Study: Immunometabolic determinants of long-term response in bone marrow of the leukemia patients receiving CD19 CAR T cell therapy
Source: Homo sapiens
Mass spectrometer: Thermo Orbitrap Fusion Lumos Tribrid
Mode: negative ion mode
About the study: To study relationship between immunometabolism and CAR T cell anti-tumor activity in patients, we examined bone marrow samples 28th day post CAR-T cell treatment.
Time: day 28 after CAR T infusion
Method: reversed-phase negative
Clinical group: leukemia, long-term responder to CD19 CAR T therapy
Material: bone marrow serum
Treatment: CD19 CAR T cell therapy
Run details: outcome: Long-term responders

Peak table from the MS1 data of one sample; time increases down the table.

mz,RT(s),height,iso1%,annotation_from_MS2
391.8398,786,2.9e6,-,
472.8136,786,2.6e6,35,
322.8870,786,2.2e6,-,
471.8156,786,2.1e6,-,
392.8378,786,4.3e6,-,
346.8320,786,1.5e6,-,
174.9561,787,6.8e6,3,
393.8357,787,1.7e6,-,
792.1844,787,1.5e6,56,
791.1855,787,1.4e6,-,
689.2613,789,4.3e6,56,
643.2552,789,2.1e6,-,
850.5605,790,2.2e6,-,PC 38:6; C46H80NO8P [M+HCOO]-
255.2329,790,1.4e6,-,
480.3097,791,4.2e7,26,C23H47NO7P-
688.2621,791,3.7e6,-,
854.5918,791,1.6e6,57,PC 38:4; C46H84NO8P [M+HCOO]-
540.3310,791,1.6e8,29,
1035.6637,791,6.5e6,57,
804.5757,791,4.0e6,47,
568.3618,791,3.6e6,31,
830.5917,791,2.7e6,54,PC 36:2; C44H84NO8P [M+HCOO]-
530.3026,791,2.0e6,28,
231.9317,792,3.9e6,-,
608.3188,792,3.6e6,28,
802.5606,792,3.0e6,48,
377.2003,796,4.2e6,20,C18H33O6S-
582.2956,796,1.7e6,-,
230.9559,797,2.1e6,-,
567.3497,800,3.8e6,-,
556.3312,801,3.7e6,29,
506.3251,801,3.1e6,29,
566.3463,802,1.2e7,-,LPC 18:1; C26H52NO7P [M+HCOO]-
132.8678,802,1.8e6,-,
180.9735,803,5.0e6,3,
154.9742,803,3.2e6,3,
239.9030,806,1.6e6,-,
132.8678,806,2.3e6,-,
206.9726,806,2.0e6,-,
146.9386,809,4.6e6,2,
336.8589,809,2.2e6,-,
134.8653,809,1.8e6,-,
102.9488,809,1.5e6,-,
190.9285,809,5.5e6,-,
307.8561,810,3.0e6,6,
235.9261,811,1.2e7,-,
352.8536,811,1.6e6,-,
145.9308,811,2.5e6,3,
225.8974,814,2.6e6,-,
215.8684,815,1.9e6,-,
100.9336,816,1.6e6,-,
129.9363,818,2.2e6,-,
173.9262,818,1.8e6,-,
116.9285,821,4.5e7,-,
116.9284,827,6.8e7,0,
197.8080,827,1.6e7,2,
195.8111,827,1.3e7,-,
205.8398,827,4.3e6,-,
207.8368,827,4.0e6,-,
201.8021,827,1.6e6,-,
297.7335,828,1.4e6,12,
134.8946,829,3.5e6,-,
256.8464,830,1.6e6,-,
116.9284,830,1.0e8,0,
216.8538,830,1.3e7,-,
117.9283,830,1.2e7,7,
115.9209,830,5.0e6,-,
114.9343,830,4.6e6,-,
261.8509,830,3.8e6,13,
144.9235,830,3.6e6,-,
316.7790,830,3.3e6,29,
217.8539,830,3.0e6,3,
287.7759,830,1.6e6,24,
100.9336,831,4.3e6,-,
132.9234,831,2.5e6,-,
129.9364,835,1.5e6,-,
145.9309,839,2.5e6,2,
352.8537,839,1.7e6,10,
225.8974,839,1.6e6,-,
207.9311,841,2.2e6,4,
198.9364,887,9.2e6,-,
172.9372,887,1.6e6,-,
170.9416,889,1.6e6,-,
